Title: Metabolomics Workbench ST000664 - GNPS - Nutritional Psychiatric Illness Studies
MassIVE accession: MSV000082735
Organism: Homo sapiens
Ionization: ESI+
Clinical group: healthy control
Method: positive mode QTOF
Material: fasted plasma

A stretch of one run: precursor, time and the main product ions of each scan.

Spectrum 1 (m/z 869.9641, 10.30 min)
strong (>30%): 575.5040 561.4857 537.4828 535.4701 572.5670
medium (5-30%): 563.4910 549.4892 852.8435 603.5209 570.5602 589.5286 573.4859 599.5021 596.4874 853.7249 577.5323 563.5195 811.6082

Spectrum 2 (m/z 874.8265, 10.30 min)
strong (>30%): 577.5089 576.5051 601.5095 857.7494 600.5059 575.4980 574.4911 579.5244 578.5222 603.5244
medium (5-30%): 602.5223 599.5037 573.4866 839.7384 871.9616 263.2360
weak (<5%): 261.2212 264.2408

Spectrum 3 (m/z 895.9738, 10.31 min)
strong (>30%): 575.4976 577.5067 551.5016 576.5043 599.5005 623.4980 600.5082 601.5105
medium (5-30%): 579.5233 878.7328 573.4855 598.5897 879.7452 597.4756 578.5180 598.4946 603.5189 313.2726

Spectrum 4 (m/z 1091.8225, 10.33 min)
strong (>30%): 237.0818
medium (5-30%): 195.0354 1091.8282
weak (<5%): 929.7416 184.0717 116.9660 899.8055

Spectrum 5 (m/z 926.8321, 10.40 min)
strong (>30%): 909.7802 627.5246 626.5210 653.5407 604.5366 578.5198 605.5400 579.5243 652.5355 603.5281
medium (5-30%): 577.5137 625.5192 602.5172 629.5392 628.5370 651.5342 314.2559 313.2541

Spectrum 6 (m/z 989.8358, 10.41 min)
strong (>30%): 929.7104 989.8254
medium (5-30%): 930.7020 575.5052 603.5417 549.4932
weak (<5%): 907.7099 59.0627 869.6760 904.7298 827.6797 904.7647 972.8991

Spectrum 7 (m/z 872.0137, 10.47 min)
strong (>30%): 575.5026 599.5021 572.5691 574.5839 601.5090 551.4910
medium (5-30%): 574.5046 577.5109 576.4996 577.5241 573.4727 601.5329 854.8136 854.7282 855.7684 195.0288 854.8505 813.5794

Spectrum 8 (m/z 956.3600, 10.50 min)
strong (>30%): 956.3548
medium (5-30%): 59.0629
weak (<5%): 100.1128 601.5159 921.8322 578.5269 938.8646 920.8233 580.5384 602.5074 953.3345

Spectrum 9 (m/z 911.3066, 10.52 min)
strong (>30%): 911.3063
medium (5-30%): 607.8514 608.8584 606.8481 609.8640 610.8714 611.8783
weak (<5%): 612.8839 613.8810 605.8413

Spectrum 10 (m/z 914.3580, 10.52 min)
strong (>30%): 610.8720 609.8647 611.8776 612.8839
medium (5-30%): 613.8890 608.8569
weak (<5%): 895.8613 614.8933 896.8649

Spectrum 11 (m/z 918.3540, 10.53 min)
strong (>30%): 613.8899 918.3491
medium (5-30%): 612.8854 614.8981
weak (<5%): 611.8999

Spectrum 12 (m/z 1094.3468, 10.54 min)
strong (>30%): 1094.3446 195.0355
medium (5-30%): 237.0810
weak (<5%): 116.9666 196.0376 184.0718 1058.8854 238.0855 1028.8577

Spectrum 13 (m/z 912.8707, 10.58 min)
strong (>30%): 894.8624 632.6337 591.5356
medium (5-30%): 264.2686 614.6217 895.7698 630.6139 613.5215 625.5183 615.5371 608.8589 609.8654 610.8726 599.4941 589.5160 611.8814 565.5153 905.7515

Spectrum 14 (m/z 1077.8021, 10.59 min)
strong (>30%): 1077.8000 195.0359 883.7646
medium (5-30%): 882.7514
weak (<5%): 116.9699 855.7365 881.7294

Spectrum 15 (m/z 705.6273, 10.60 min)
strong (>30%): 369.3499 705.6260
medium (5-30%): 259.2465 287.2779 59.0627 243.2110 184.0714 285.2609 261.2524 175.1493 215.1850 273.2587 511.3080 163.1467 161.1324 207.2090
weak (<5%): 189.1633 257.2207

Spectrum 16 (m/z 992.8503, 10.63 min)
strong (>30%): 932.7258 907.7693
medium (5-30%): 910.7851 116.1074 577.5214 933.7003 603.5347 134.1183 933.7276 578.5170 881.7861 693.5699 881.7313 604.5477
weak (<5%): 907.8252 369.3521 578.5443 933.7638

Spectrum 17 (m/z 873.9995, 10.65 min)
strong (>30%): 575.5035 576.5044 601.5179 600.5051 577.5133 856.7446
medium (5-30%): 574.4833 599.5003 578.5192 855.7386 602.5277 856.8387 573.4874 603.5332 574.6014
weak (<5%): 838.7482 576.6137 265.2546

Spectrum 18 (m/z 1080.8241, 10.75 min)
strong (>30%): 1080.8206 195.0352
medium (5-30%): 196.0390
weak (<5%): 116.9676 184.0712

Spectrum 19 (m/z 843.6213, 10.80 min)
strong (>30%): 195.0356
medium (5-30%): 843.6151
weak (<5%): 116.9683 785.5887

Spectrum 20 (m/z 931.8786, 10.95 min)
strong (>30%): 632.5694 631.5644 604.5366
medium (5-30%): 603.5336 630.5530 634.5841 602.5234 633.5809 914.8203 629.5490 601.5171 606.5553 658.5842 605.5468
weak (<5%): 608.5646 657.5810 576.5046

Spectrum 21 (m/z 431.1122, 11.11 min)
strong (>30%): 237.0830 195.0357
medium (5-30%): 116.9679 431.1103
weak (<5%): 134.9783

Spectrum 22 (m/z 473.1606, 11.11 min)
strong (>30%): 237.0826 195.0354
medium (5-30%): 473.1573 116.9680 279.0936

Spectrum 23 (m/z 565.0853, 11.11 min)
strong (>30%): 371.0542
medium (5-30%): 195.0350 329.0054 565.0804
weak (<5%): 310.9978 268.9484 116.9673 353.0415

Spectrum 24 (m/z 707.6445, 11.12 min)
strong (>30%): 707.6388 59.0635
medium (5-30%): 369.3505 648.5757 184.0646 321.2084 648.5523 630.5284
weak (<5%): 195.0293 161.1345

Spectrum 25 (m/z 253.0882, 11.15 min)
strong (>30%): 195.0359 116.9679 59.0629
medium (5-30%): 253.0902 134.9781
weak (<5%): 152.9882 114.9520 88.9371

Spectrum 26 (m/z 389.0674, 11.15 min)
strong (>30%): 195.0359
medium (5-30%): 116.9679 371.0541 389.0636
weak (<5%): 134.9777

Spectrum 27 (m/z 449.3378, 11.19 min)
strong (>30%): 59.0625 449.3328
medium (5-30%): 195.0345 283.1539 362.9556
weak (<5%): 255.0024 432.3444 253.0847

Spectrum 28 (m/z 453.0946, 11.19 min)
strong (>30%): 259.0653 453.0923
medium (5-30%): 217.0159
weak (<5%): 411.1714 436.3447

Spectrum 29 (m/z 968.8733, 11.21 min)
strong (>30%): 671.5867 647.5752 669.5790
medium (5-30%): 601.5157 647.6189 603.5512 695.6067 671.6263 951.8577 603.5176 605.5528 575.4822 649.5911 886.7882 599.5282 243.2062
weak (<5%): 605.5789 602.5333

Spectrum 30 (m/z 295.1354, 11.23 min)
strong (>30%): 237.0839 195.0361 116.9681
medium (5-30%): 134.9786
weak (<5%): 295.1376 152.9898

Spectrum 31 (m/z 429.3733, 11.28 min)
strong (>30%): 429.3746
medium (5-30%): 165.0920 371.0536 383.3342 195.0378 163.1136 329.0062 235.0688
weak (<5%): 205.1215 341.0181 165.1034 59.0637 149.0935 193.0566 177.0905 369.2132 369.3589 193.0204

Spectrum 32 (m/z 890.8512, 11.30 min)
strong (>30%): 890.8403 591.5668 617.5831 593.5842
medium (5-30%): 603.5314 589.5549 873.8228 619.5969 645.6163 575.5031
weak (<5%): 605.5460 563.5380 808.5836 577.5209 547.4763 237.0817

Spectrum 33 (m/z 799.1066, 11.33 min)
strong (>30%): 411.0469 217.0183 605.0758
medium (5-30%): 799.1116
weak (<5%): 393.0464 587.0602 369.3478 605.1127

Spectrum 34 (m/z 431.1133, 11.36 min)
strong (>30%): 237.0824 195.0356
medium (5-30%): 116.9682 431.1131
weak (<5%): 134.9774

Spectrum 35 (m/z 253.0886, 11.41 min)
strong (>30%): 195.0363 116.9683 59.0629
medium (5-30%): 253.0893 134.9784
weak (<5%): 88.9373 152.9886 114.9524

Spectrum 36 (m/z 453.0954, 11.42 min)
strong (>30%): 259.0645 217.0166 453.0971

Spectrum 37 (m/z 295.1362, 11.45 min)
strong (>30%): 237.0829 195.0358 116.9679
medium (5-30%): 134.9784
weak (<5%): 295.1386 152.9896

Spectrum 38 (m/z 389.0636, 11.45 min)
strong (>30%): 195.0357
medium (5-30%): 116.9677 371.0539 389.0635
weak (<5%): 134.9783

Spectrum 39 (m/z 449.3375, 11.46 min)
strong (>30%): 449.3375 59.0625
medium (5-30%): 195.0351 255.1602 255.0977 197.0428 196.0400 381.1643
weak (<5%): 388.9951 116.9665 373.0737 217.0132 432.3140 255.1741 389.2638 328.9966 329.0298

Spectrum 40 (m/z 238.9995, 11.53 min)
strong (>30%): 239.0000 197.0417 116.9669 163.0757
medium (5-30%): 105.0348 117.9698 196.0404 80.9510 59.0520 180.9818
weak (<5%): 123.0787 98.9739 160.9930 134.9787 223.1193 77.0388 133.0856 114.9507

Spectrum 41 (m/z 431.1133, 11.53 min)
strong (>30%): 237.0824 195.0361
medium (5-30%): 116.9682 431.1125
weak (<5%): 134.9791

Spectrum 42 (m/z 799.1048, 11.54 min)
strong (>30%): 411.0461 217.0179 605.0745
medium (5-30%): 799.0988
weak (<5%): 587.0612 393.0354

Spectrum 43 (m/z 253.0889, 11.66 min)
strong (>30%): 195.0362 116.9683 59.0629
medium (5-30%): 253.0909 134.9787
weak (<5%): 114.9515 152.9893 88.9372

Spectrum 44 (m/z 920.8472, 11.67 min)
strong (>30%): 623.5759 920.8443
medium (5-30%): 647.5759 369.3515
weak (<5%): 835.6702 647.6224 367.3361 513.4663 649.5875 903.8273 649.6179

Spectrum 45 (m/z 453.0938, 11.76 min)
strong (>30%): 259.0652
medium (5-30%): 453.0922 217.0172

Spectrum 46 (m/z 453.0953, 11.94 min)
strong (>30%): 259.0647 217.0177
medium (5-30%): 453.0937

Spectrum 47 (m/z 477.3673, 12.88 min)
strong (>30%): 477.3693 59.0623 417.0540
medium (5-30%): 195.0331 460.2778 217.0167 283.2265 416.9853 372.9892 241.1046 442.3356 314.9833 269.0367 345.0977 259.0641
weak (<5%): 283.1330 416.9487 223.0267

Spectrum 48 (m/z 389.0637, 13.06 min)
strong (>30%): 195.0359
medium (5-30%): 116.9679 371.0545 389.0651
weak (<5%): 134.9781

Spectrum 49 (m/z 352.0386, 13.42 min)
strong (>30%): 232.9826 293.0038
medium (5-30%): 148.8885 250.9934 146.8724 352.0399 311.0160 292.0186 59.0630
weak (<5%): 195.0362 335.2260 335.2819 237.0833

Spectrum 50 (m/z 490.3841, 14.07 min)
strong (>30%): 238.0860 237.0817 195.0348 490.3872 100.1126 196.0396
medium (5-30%): 296.1353 432.2639 295.1330 116.9682 455.3400 432.1163 253.0863 427.0307
weak (<5%): 59.0617 83.0869 455.3180 430.0298

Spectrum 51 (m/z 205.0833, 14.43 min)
strong (>30%): 169.9664 127.9554 170.9676 163.9675 186.9940 187.9949
medium (5-30%): 128.9569 145.0121 122.9407 146.9113 205.0840 145.0523 103.0068 78.9525 188.9807 119.9788 187.1131 163.0119

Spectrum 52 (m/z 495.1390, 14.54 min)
strong (>30%): 259.0645 495.1418
medium (5-30%): 217.0169 435.0301 413.2668 301.0734 390.9735 239.0006 301.1385
weak (<5%): 374.9357 374.9962 434.9125 434.8904 262.9808 433.0338

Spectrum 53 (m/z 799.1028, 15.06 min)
strong (>30%): 411.0454 217.0176
medium (5-30%): 605.0734 799.1045 587.0627
weak (<5%): 393.0365

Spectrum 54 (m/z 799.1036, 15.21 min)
strong (>30%): 411.0451 217.0181
medium (5-30%): 605.0756 799.1048 587.0566
weak (<5%): 393.0373

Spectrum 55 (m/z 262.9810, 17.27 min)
strong (>30%): 262.9817 104.9926
medium (5-30%): 101.9502 143.0555 101.0092 162.0067 143.0194 142.9756 180.9778 203.1107 203.0738 98.9760 203.0314 82.9986
weak (<5%): 195.0367 161.0673 143.0345 220.9719

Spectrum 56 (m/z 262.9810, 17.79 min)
strong (>30%): 262.9808 104.9922
medium (5-30%): 143.0196 143.0548 101.0092 203.0743 82.9986 180.9779 203.1135 101.9496 98.9758 162.0068
weak (<5%): 161.0656 161.0271 220.9709 116.9684 204.9727 181.0119

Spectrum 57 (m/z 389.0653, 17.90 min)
strong (>30%): 195.0361
medium (5-30%): 116.9680 371.0551 389.0648
weak (<5%): 134.9784

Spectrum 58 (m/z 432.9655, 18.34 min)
strong (>30%): 414.9521 256.9651
medium (5-30%): 432.9660 374.9363 372.9350 274.9784 372.8966 310.8889 214.9496 312.9885 330.8844 216.9512 98.9750 314.9967 330.9266 195.0367 416.2607 372.9868

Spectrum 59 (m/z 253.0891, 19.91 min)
strong (>30%): 195.0361 116.9680 59.0621
medium (5-30%): 253.0895 134.9790
weak (<5%): 114.9522 88.9376 152.9895
